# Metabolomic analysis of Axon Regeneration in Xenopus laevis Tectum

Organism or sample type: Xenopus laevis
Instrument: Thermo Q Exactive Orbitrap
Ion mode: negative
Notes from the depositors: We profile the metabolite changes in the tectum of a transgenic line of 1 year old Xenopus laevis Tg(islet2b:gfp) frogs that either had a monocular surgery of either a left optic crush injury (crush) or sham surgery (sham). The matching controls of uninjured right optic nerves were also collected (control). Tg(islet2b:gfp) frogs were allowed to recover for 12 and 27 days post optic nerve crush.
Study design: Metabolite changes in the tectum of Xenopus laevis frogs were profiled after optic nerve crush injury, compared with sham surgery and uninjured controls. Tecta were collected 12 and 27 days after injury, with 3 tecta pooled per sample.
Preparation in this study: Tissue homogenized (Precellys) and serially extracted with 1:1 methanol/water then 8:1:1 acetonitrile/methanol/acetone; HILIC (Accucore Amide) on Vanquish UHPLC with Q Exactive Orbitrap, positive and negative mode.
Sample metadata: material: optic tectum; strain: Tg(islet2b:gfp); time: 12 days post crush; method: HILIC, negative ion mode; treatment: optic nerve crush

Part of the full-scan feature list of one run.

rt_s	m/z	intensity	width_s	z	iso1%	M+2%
169	194.988	1.9e4	23	-	-	-
169	218.103	1.8e4	6	1	13	-
169	259.816	1.6e4	12	-	-	-
169	248.961	1.6e4	4	-	-	-
169	158.846	1.5e4	9	-	-	-
169	153.991	1.4e4	8	-	-	-
169	245.752	1.3e4	9	-	-	-
169	383.158	1.2e4	12	1	18	-
169	105.959	1.1e4	12	-	-	-
169	250.112	1.0e4	13	-	-	-
169	298.943	9.7e3	12	-	-	-
169	270.065	9.6e3	10	-	-	-
169	110.999	9.5e3	10	-	-	-
169	118.004	9.4e3	12	-	-	-
169	231.071	9.3e3	9	-	-	-
169	236.096	8.9e3	13	-	-	-
169	222.080	8.3e3	12	-	-	-
169	321.103	8.0e3	21	-	-	-
169	265.148	7.5e3	18	-	-	-
169	201.122	7.1e3	12	-	-	-
169	188.897	6.0e3	5	-	-	-
169	139.006	5.7e3	7	-	-	-
169	190.894	5.2e3	6	-	-	-
169	302.065	4.9e3	5	-	-	-
169	219.855	3.9e3	9	-	-	-
169	131.035	3.9e3	3	-	-	-
169	423.208	3.6e3	14	-	-	-
169	210.824	3.6e3	19	-	-	-
169	380.942	3.4e3	21	-	-	-
169	296.982	3.3e3	21	-	-	-
169	327.024	3.1e3	9	-	-	-
169	395.176	3.1e3	13	-	-	-
169	309.067	3.0e3	14	-	-	-
169	789.537	2.4e3	10	-	-	-
169	432.097	2.4e3	24	-	-	-
169	300.093	2.3e3	16	-	-	-
170	203.799	1.6e4	8	-	-	-
170	121.003	5.1e3	12	-	-	-
170	199.799	2.9e3	14	-	-	-
170	486.069	2.7e3	14	-	-	-
170	224.077	2.5e3	10	-	-	-
170	237.088	2.4e3	10	-	-	-
171	168.989	1.7e4	19	-	-	-
171	180.989	5.3e3	27	-	-	-
173	189.858	6.1e4	4	-	-	-
173	207.836	5.5e4	10	-	-	-
173	128.959	5.4e4	4	-	-	-
173	186.001	4.4e4	4	-	-	-
173	107.993	4.2e4	5	-	-	-
173	180.973	3.8e4	4	-	-	-
173	93.007	3.8e4	4	-	-	-
173	170.870	2.8e4	4	-	-	-
173	135.970	2.7e4	12	-	-	-
173	137.008	2.2e4	3	-	-	-
173	209.833	2.2e4	8	-	-	-
173	105.018	2.0e4	4	-	-	-
173	248.961	2.0e4	4	-	-	-
173	129.975	1.7e4	4	-	-	-
173	189.931	1.7e4	4	-	-	-
173	146.938	1.5e4	4	-	-	-
173	182.896	1.3e4	4	-	-	-
173	102.956	1.2e4	4	-	-	-
173	118.014	1.2e4	4	-	-	-
173	218.103	1.1e4	3	-	-	-
173	155.970	1.1e4	4	-	-	-
173	191.855	1.1e4	4	-	-	-
173	159.994	8.7e3	17	-	-	-
173	221.852	7.8e3	10	-	-	-
173	214.880	7.3e3	4	-	-	-
173	130.956	5.4e3	9	-	-	-
173	157.967	5.2e3	12	-	-	-
173	267.953	4.9e3	6	-	-	-
173	179.841	4.8e3	10	-	-	-
173	174.088	4.1e3	20	-	-	-
173	142.896	3.8e3	14	-	-	-
173	160.838	3.4e3	8	-	-	-
173	89.023	3.3e3	7	-	-	-
173	145.941	3.2e3	13	-	-	-
173	220.100	2.9e3	15	-	-	-
173	299.866	2.7e3	12	-	-	-
173	247.790	2.4e3	12	-	-	-
174	224.982	8.2e3	4	-	-	-
174	353.076	3.2e3	10	-	-	-
178	180.972	5.9e4	4	-	-	-
178	148.006	4.9e4	4	-	-	-
178	391.189	4.7e4	4	1	20	-
178	189.858	4.7e4	4	-	-	-
178	198.808	4.7e4	4	-	-	-
178	136.862	4.6e4	4	-	-	-
178	248.961	4.4e4	4	-	-	-
178	196.811	3.8e4	4	-	-	-
178	186.001	3.5e4	3	-	-	-
178	328.128	3.5e4	4	-	-	-
178	173.084	3.4e4	3	-	-	-
178	200.805	2.5e4	4	-	-	-
178	300.097	2.4e4	3	-	-	-
178	345.184	2.2e4	4	-	-	-
178	158.846	2.1e4	4	-	-	-
178	316.948	2.1e4	7	-	-	-
178	155.873	2.0e4	4	-	-	-
178	314.113	1.9e4	4	-	-	-
178	171.007	1.9e4	4	-	-	-
178	136.861	1.8e4	4	-	-	-
178	232.109	1.7e4	4	1	17	-
178	206.012	1.6e4	18	-	-	-
178	260.141	1.5e4	4	-	-	-
178	156.056	1.5e4	4	-	-	-
178	418.081	1.5e4	17	1	15	-
178	298.097	1.3e4	4	-	-	-
178	294.982	1.3e4	23	-	-	-
178	284.081	1.2e4	4	-	-	-
178	246.125	1.2e4	4	-	-	-
178	146.938	1.2e4	4	-	-	-
178	382.164	1.1e4	4	-	-	-
178	218.817	1.1e4	15	-	-	-
178	231.071	1.1e4	4	-	-	-
178	224.827	1.1e4	4	-	-	-
178	222.830	1.0e4	9	-	-	-
178	196.947	1.0e4	10	-	-	-
178	220.814	1.0e4	5	-	-	-
178	195.806	1.0e4	4	-	-	-
178	138.859	9.8e3	4	-	-	-
178	287.078	9.7e3	4	-	-	-
178	277.131	9.1e3	4	1	17	-
178	157.872	8.8e3	4	-	-	-
178	384.936	8.7e3	7	-	-	-
178	191.855	8.0e3	4	-	-	-
178	594.323	7.6e3	4	-	-	-
178	102.956	7.5e3	7	-	-	-
178	368.084	6.7e3	17	-	-	-
178	177.844	6.5e3	4	-	-	-
178	195.816	6.3e3	8	-	-	-
178	136.909	6.1e3	4	-	-	-
178	204.791	5.8e3	6	-	-	-
178	199.799	5.4e3	6	-	-	-
178	188.933	5.4e3	3	-	-	-
178	114.016	5.1e3	4	-	-	-
178	179.840	4.7e3	6	-	-	-
178	245.793	4.6e3	15	-	-	-
178	140.912	4.6e3	16	-	-	-
178	195.817	4.5e3	4	-	-	-
178	208.826	3.9e3	12	-	-	-
178	297.153	3.7e3	5	-	-	-
178	238.093	3.6e3	5	-	-	-
178	272.062	3.6e3	15	-	-	-
178	222.811	3.4e3	24	-	-	-
178	131.989	3.4e3	39	-	-	-
178	243.796	3.3e3	13	-	-	-
178	335.999	3.1e3	13	-	-	-
178	226.824	3.1e3	9	-	-	-
178	165.836	2.7e3	14	-	-	-
178	187.019	2.7e3	9	-	-	-
178	87.722	2.6e3	20	-	-	-
178	141.867	2.6e3	3	-	-	-
178	163.846	2.3e3	14	-	-	-
181	148.952	1.3e4	4	-	-	-
181	84.989	1.1e4	4	-	-	-
181	208.987	6.0e3	20	-	-	-
183	130.992	3.4e3	15	-	-	-
184	239.760	1.8e4	6	-	-	-
184	191.000	1.0e4	7	-	-	-
184	153.991	1.0e4	8	-	-	-
184	218.817	8.1e3	7	-	-	-
184	277.131	6.5e3	6	-	-	-
184	789.528	2.8e3	13	-	-	-
184	87.726	2.6e3	12	-	-	-
185	165.000	5.2e4	7	-	-	-
185	134.865	4.8e4	7	-	-	-
185	187.860	4.4e4	10	-	-	-
185	255.822	3.7e4	6	-	-	-
185	207.836	3.3e4	8	-	-	-
185	173.084	3.2e4	3	1	12	-
185	241.758	3.1e4	6	-	-	-
185	190.928	3.1e4	4	-	-	-
185	136.862	3.0e4	8	-	-	-
185	205.839	3.0e4	8	-	-	-
185	189.858	2.7e4	4	-	-	-
185	243.755	2.3e4	6	-	-	-
185	386.075	2.3e4	7	-	-	-
185	180.972	2.2e4	3	-	-	-
185	421.227	2.1e4	8	-	-	-
185	259.816	1.6e4	9	-	-	-
185	135.970	1.5e4	8	-	-	-
185	314.113	1.5e4	8	-	-	-
185	248.960	1.4e4	5	-	-	-
185	231.932	1.3e4	5	-	-	-
185	170.870	1.1e4	7	-	-	-
185	137.008	9.8e3	5	-	-	-
185	209.833	9.4e3	8	-	-	-
185	316.948	7.3e3	6	-	-	-
185	249.099	5.9e3	8	-	-	-
185	433.236	4.3e3	9	-	-	-
185	253.827	3.8e3	4	-	-	-
185	206.789	2.9e3	16	-	-	-
185	409.192	2.6e3	9	-	-	-
185	157.862	2.2e3	6	-	-	-
186	200.119	5.9e4	7	1	14	-
186	135.030	3.9e4	5	-	-	-
186	257.819	3.9e4	8	-	-	-
186	113.988	3.9e4	7	-	-	-
